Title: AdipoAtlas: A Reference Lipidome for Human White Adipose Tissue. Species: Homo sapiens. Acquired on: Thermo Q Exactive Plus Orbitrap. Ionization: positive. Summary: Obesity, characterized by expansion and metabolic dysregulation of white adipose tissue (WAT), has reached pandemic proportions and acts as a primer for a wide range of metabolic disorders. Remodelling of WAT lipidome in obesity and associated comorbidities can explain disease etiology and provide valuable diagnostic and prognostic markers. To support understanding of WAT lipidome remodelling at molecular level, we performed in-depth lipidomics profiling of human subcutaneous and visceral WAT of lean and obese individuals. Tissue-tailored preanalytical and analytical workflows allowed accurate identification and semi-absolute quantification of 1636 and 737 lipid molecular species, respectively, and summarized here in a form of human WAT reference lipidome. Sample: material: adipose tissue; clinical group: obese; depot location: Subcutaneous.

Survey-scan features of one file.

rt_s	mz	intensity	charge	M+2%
397	158.027	2.4e7	-	-
397	214.085	2.0e6	-	-
397	141.000	7.3e6	-	-
398	103.132	1.2e7	-	-
398	100.076	4.2e6	-	-
400	732.554	2.7e6	-	-
400	149.023	2.1e6	-	-
401	782.569	4.6e6	1	-
401	452.363	2.1e6	1	-
402	144.982	9.9e6	-	-
402	429.373	2.0e6	-	-
402	430.381	2.6e6	1	5
403	158.027	2.4e7	-	-
403	103.132	1.2e7	-	-
403	141.000	7.5e6	-	-
403	445.368	2.2e6	-	-
404	100.076	4.3e6	-	-
405	103.956	2.4e6	-	-
405	149.023	2.2e6	-	-
405	214.085	2.2e6	-	-
406	141.000	7.6e6	-	-
406	226.951	2.4e6	-	-
408	214.095	2.2e6	-	-
408	103.132	1.2e7	-	-
408	100.076	4.1e6	-	-
409	103.956	2.5e6	-	-
409	214.085	2.0e6	-	-
411	758.569	1.0e7	1	14
411	118.087	2.9e6	-	-
412	103.132	1.1e7	-	-
413	146.980	4.6e6	-	-
414	141.000	7.4e6	-	-
414	149.023	2.2e6	-	-
415	198.185	1.6e7	-	-
415	118.087	2.6e6	-	-
416	100.076	4.5e6	-	-
417	784.585	2.4e6	-	-
417	149.023	2.1e6	-	-
418	118.065	2.0e6	-	-
418	103.132	1.2e7	-	-
419	214.084	2.1e6	-	-
420	158.027	2.2e7	-	-
420	753.613	3.3e6	1	13
420	141.000	7.0e6	-	-
423	103.956	2.2e6	-	-
425	158.027	2.3e7	-	-
426	663.454	2.9e7	1	11
426	685.435	9.2e6	1	12
426	701.409	7.4e6	1	9
426	680.480	6.2e6	1	10
426	708.511	2.4e6	1	12
427	100.076	4.3e6	-	-
427	103.956	2.4e6	-	-
429	158.027	2.2e7	1	-
429	214.084	2.2e6	-	-
429	118.087	2.6e6	-	-
432	214.095	2.3e6	-	-
432	158.027	2.4e7	1	5
432	141.000	7.5e6	-	-
433	103.956	2.5e6	-	-
433	214.095	2.0e6	-	-
434	144.982	1.0e7	-	-
434	100.076	4.6e6	-	-
435	766.574	3.2e6	1	-
435	118.087	2.9e6	-	-
435	149.023	2.2e6	-	-
438	149.023	2.2e6	-	-
439	214.084	2.0e6	-	-
439	103.956	2.5e6	1	-
441	100.076	4.3e6	-	-
442	214.095	2.0e6	-	-
443	158.027	2.4e7	1	1
443	141.000	7.5e6	-	-
444	103.956	2.4e6	-	-
444	146.980	4.6e6	-	-
445	149.023	2.3e6	-	-
446	103.956	2.4e6	-	-
447	100.076	4.2e6	-	-
447	214.085	2.2e6	-	-
447	734.569	2.7e6	1	-
449	103.132	1.2e7	-	-
449	226.952	2.9e6	1	-
449	214.095	2.0e6	-	-
450	146.980	4.0e6	-	-
450	144.982	9.5e6	-	-
450	141.000	7.0e6	-	-
451	118.087	2.4e6	-	-
452	149.023	2.0e6	-	-
453	146.980	4.7e6	-	-
453	149.023	2.2e6	-	-
454	760.585	1.1e7	1	13
456	100.076	4.7e6	-	-
457	100.076	4.0e6	-	-
457	214.084	2.2e6	-	-
458	144.982	1.0e7	-	-
461	149.023	2.2e6	-	-
461	214.095	2.2e6	-	-
462	103.956	2.4e6	1	-
463	214.084	2.0e6	-	-
463	141.000	7.7e6	-	-
464	146.980	4.6e6	-	-
464	103.132	1.2e7	-	-
465	158.027	2.4e7	-	-
467	810.601	2.0e6	1	-
468	141.000	7.8e6	1	-
470	214.084	2.3e6	-	-
471	158.027	2.4e7	-	-
471	144.982	1.0e7	-	-
471	214.096	2.2e6	-	-
472	100.076	4.6e6	-	-
472	563.465	2.8e6	-	-
473	149.023	2.2e6	-	-
475	786.600	4.0e6	1	-
475	214.085	2.0e6	-	-
475	158.027	2.6e7	1	4
476	103.956	2.7e6	-	-
477	214.095	2.1e6	-	-
479	118.087	2.7e6	-	-
479	141.000	7.6e6	-	-
481	103.132	1.2e7	-	-
481	589.480	8.4e6	1	8
481	149.023	2.3e6	-	-
482	605.454	4.8e6	1	8
482	100.076	4.4e6	-	-
482	584.525	3.8e6	1	9
482	158.027	2.5e7	-	-
482	103.132	1.2e7	-	-
482	141.000	7.4e6	-	-
482	214.095	2.1e6	1	-
484	103.956	2.4e6	-	-
485	199.189	2.2e6	-	-
487	141.000	7.3e6	-	-
487	215.089	2.4e6	-	-
487	214.095	2.0e6	1	-
488	103.956	2.3e6	-	-
489	146.980	4.6e6	-	-
490	141.000	7.5e6	-	-
491	214.084	2.2e6	-	-
492	100.076	4.3e6	-	-
493	118.087	2.8e6	-	-
493	149.023	2.5e6	-	-
494	215.089	2.1e6	-	-
495	146.980	4.5e6	-	-
495	214.095	2.3e6	-	-
496	158.027	2.5e7	-	-
496	103.132	1.2e7	-	-
496	144.982	9.9e6	-	-
496	198.185	1.6e7	-	-
497	100.076	4.3e6	-	-
497	149.023	2.2e6	-	-
498	632.473	2.8e6	-	-
498	103.956	2.4e6	-	-
499	615.496	1.2e7	1	9
500	141.000	7.5e6	-	-
500	631.470	6.9e6	-	-
500	610.541	6.7e6	1	9
500	149.023	2.2e6	-	-
500	103.956	2.5e6	-	-
502	214.095	2.1e6	1	5
503	158.027	2.6e7	-	-
504	100.076	4.4e6	-	-
505	118.087	2.7e6	-	-
506	641.511	7.0e6	1	10
506	657.485	4.4e6	1	9
506	636.556	3.6e6	1	11
506	214.084	2.0e6	-	-
508	149.023	2.4e6	-	-
509	212.074	2.1e6	-	-
509	146.980	4.8e6	-	-
509	103.956	2.5e6	-	-
510	144.982	1.0e7	-	-
510	118.087	2.6e6	-	-
512	118.087	2.7e6	-	-
512	103.956	2.4e6	-	-
515	103.956	2.5e6	-	-
515	144.982	1.0e7	-	-
515	146.980	4.7e6	-	-
517	100.076	4.5e6	-	-
518	144.982	9.6e6	-	-
519	158.027	2.4e7	-	-
519	146.980	4.7e6	-	-
519	103.132	1.3e7	-	-
519	141.000	7.8e6	-	-
519	103.956	2.5e6	-	-
520	215.089	2.5e6	-	-
521	214.095	2.1e6	-	-
522	158.027	2.4e7	-	-
522	141.000	7.1e6	-	-
523	118.087	2.7e6	-	-
523	146.980	4.8e6	-	-
524	103.956	2.6e6	-	-
525	118.087	2.5e6	-	-
527	146.980	4.7e6	-	-
528	141.000	7.8e6	-	-
528	149.023	2.4e6	-	-
529	146.980	4.5e6	-	-
530	158.027	2.6e7	-	-
531	214.095	1.9e6	-	-
532	146.980	4.4e6	-	-
533	214.084	1.9e6	-	-
534	146.980	5.0e6	-	-
536	159.011	2.1e6	-	-
537	103.132	1.2e7	-	-
538	100.076	4.5e6	-	-
541	103.956	2.5e6	-	-
541	158.027	2.5e7	1	5
541	103.132	1.2e7	-	-
541	141.000	7.3e6	-	-
542	100.076	4.3e6	-	-
542	214.084	2.1e6	-	-
544	103.132	1.3e7	-	-
545	149.023	2.6e6	-	-
545	103.956	2.5e6	-	-
545	146.980	4.5e6	-	-
546	144.982	1.0e7	-	-
548	100.076	4.4e6	-	-
548	146.980	4.4e6	-	-
550	607.470	2.4e6	1	-
550	158.027	2.4e7	1	-
550	103.132	1.2e7	-	-
550	144.982	8.9e6	-	-
551	118.087	2.7e6	-	-
553	591.496	4.6e6	-	-
554	149.023	2.2e6	-	-
556	141.000	7.5e6	-	-
557	158.027	2.5e7	1	5
557	118.087	2.5e6	-	-
557	103.956	2.4e6	-	-
557	149.023	2.3e6	-	-
558	100.076	4.5e6	-	-
558	146.980	4.4e6	-	-
558	617.512	2.2e7	1	9
558	612.556	1.5e7	1	9
558	633.486	9.6e6	1	6
558	313.274	2.3e6	1	-
559	103.132	1.1e7	-	-
560	339.289	2.2e6	1	-
560	214.095	2.4e6	1	-
560	577.519	2.1e6	1	11
561	103.956	2.4e6	-	-
562	103.132	1.2e7	-	-
562	144.982	9.3e6	-	-
563	141.000	7.4e6	-	-
563	100.076	4.4e6	-	-
565	146.980	4.4e6	-	-
565	149.023	2.4e6	-	-
565	144.982	9.7e6	-	-
565	662.511	3.3e6	1	-
565	660.504	2.1e6	-	-
566	638.572	7.2e6	1	13
566	646.537	7.0e6	1	10
566	644.531	4.9e6	-	-
566	641.582	4.6e6	1	-
566	100.076	4.4e6	-	-
567	643.527	1.2e7	-	-
567	659.501	4.9e6	-	-
567	118.087	2.8e6	-	-
567	149.023	2.2e6	-	-
568	103.956	2.2e6	-	-
568	158.027	2.3e7	-	-
568	214.085	2.2e6	-	-
570	144.982	1.0e7	-	-
571	212.074	2.0e6	-	-
572	159.011	1.9e6	-	-
573	100.076	4.2e6	-	-
573	118.087	2.7e6	-	-
575	158.027	2.4e7	1	-
575	548.504	1.3e7	1	8
575	569.433	7.0e6	1	8
575	214.084	2.0e6	-	-
576	553.459	2.3e6	1	10
577	158.027	2.5e7	-	-
578	144.982	1.0e7	-	-
578	100.076	4.3e6	-	-
578	103.956	2.4e6	-	-
579	103.132	1.1e7	-	-
579	100.076	4.3e6	-	-
581	149.023	2.6e6	-	-
582	103.956	2.5e6	-	-
583	141.000	7.8e6	-	-
583	214.084	2.4e6	-	-
583	149.023	2.3e6	-	-
584	146.980	4.7e6	-	-
584	100.076	4.0e6	-	-
585	103.132	1.2e7	-	-
587	118.087	2.7e6	-	-
587	214.095	2.0e6	-	-
589	100.076	4.3e6	-	-
591	158.027	2.6e7	1	5
591	103.132	1.2e7	-	-
591	141.000	7.6e6	-	-
592	146.980	4.8e6	-	-
593	226.952	3.0e6	-	-
593	118.087	2.3e6	-	-
594	214.084	2.1e6	-	-
595	149.023	2.4e6	-	-
596	214.085	1.9e6	-	-
596	103.956	2.7e6	-	-
598	118.087	2.7e6	-	-
598	158.027	2.4e7	-	-
598	103.132	1.2e7	-	-
598	141.000	7.5e6	-	-
599	149.023	2.4e6	-	-
600	103.956	2.7e6	1	-
601	100.076	4.2e6	-	-
602	158.027	2.4e7	-	-
602	103.132	1.2e7	-	-
602	103.956	2.5e6	-	-
602	214.095	2.0e6	-	-
605	144.982	1.0e7	-	-
605	146.980	5.0e6	-	-
605	100.076	4.4e6	-	-
605	212.074	2.1e6	-	-
606	158.027	2.4e7	-	-
606	141.000	7.6e6	-	-
606	118.087	2.8e6	-	-
607	100.076	4.6e6	-	-
608	226.951	2.9e6	-	-
609	103.956	2.3e6	-	-
609	100.076	4.5e6	-	-
611	141.000	7.7e6	-	-
614	214.084	2.2e6	-	-
616	141.000	7.5e6	-	-
616	144.982	1.1e7	-	-
616	100.076	4.4e6	-	-
617	146.980	5.0e6	-	-
618	103.956	2.6e6	-	-
619	103.132	1.2e7	-	-
620	103.132	1.2e7	-	-
623	158.027	2.6e7	1	-
623	103.132	1.3e7	-	-
623	214.095	2.1e6	-	-
624	144.982	1.0e7	-	-
625	103.956	2.7e6	-	-
626	100.076	4.2e6	-	-
626	149.023	2.4e6	-	-
627	158.027	2.4e7	1	4
627	214.085	2.1e6	-	-
631	100.076	4.6e6	-	-
631	214.084	2.2e6	-	-
633	118.087	2.7e6	-	-
633	103.956	2.6e6	-	-
635	158.027	2.4e7	-	-
635	144.982	9.8e6	-	-
636	103.132	1.1e7	-	-
636	141.000	7.9e6	-	-
637	100.076	4.2e6	-	-
637	158.027	2.5e7	-	-
640	100.076	4.0e6	-	-
640	226.952	3.2e6	-	-
641	103.956	2.4e6	-	-
642	158.027	2.5e7	-	-
642	100.076	4.4e6	-	-
642	214.085	2.1e6	-	-
642	149.023	2.6e6	-	-
643	473.320	7.1e6	1	45
646	100.076	4.1e6	-	-
646	212.074	2.0e6	-	-
647	103.956	2.3e6	-	-
647	619.527	2.3e6	-	-
648	198.185	1.6e7	-	-
650	141.000	7.7e6	1	-
651	146.980	4.2e6	-	-
651	103.956	2.5e6	-	-
652	158.027	2.5e7	-	-
652	100.076	4.1e6	-	-
653	118.087	2.8e6	-	-
653	149.023	2.1e6	-	-
653	103.956	2.1e6	-	-
654	645.543	2.4e6	1	12
655	100.076	4.4e6	-	-
655	214.085	2.2e6	-	-
656	118.087	2.6e6	-	-
656	141.000	7.6e6	-	-
657	149.023	2.5e6	-	-
658	118.087	2.5e6	-	-
660	149.023	2.4e6	-	-
662	750.407	7.0e6	1	-
664	158.027	2.4e7	-	-
664	752.404	2.9e6	1	13
665	647.459	3.9e7	1	10
665	141.000	7.7e6	-	-
666	149.023	2.6e6	-	-
666	212.074	2.1e6	-	-
667	158.027	2.5e7	-	-
667	100.076	4.4e6	-	-
669	214.084	2.2e6	-	-
671	144.982	3.2e6	-	-
672	141.000	7.9e6	-	-
673	103.132	1.2e7	-	-
673	158.027	2.4e7	-	-
676	149.023	2.5e6	-	-
678	144.982	6.1e6	-	-
678	149.023	2.3e6	-	-
678	141.000	7.5e6	-	-
679	118.087	2.5e6	-	-
679	214.095	2.4e6	-	-
680	214.084	2.3e6	-	-
682	158.027	2.4e7	-	-
682	146.980	4.2e6	-	-
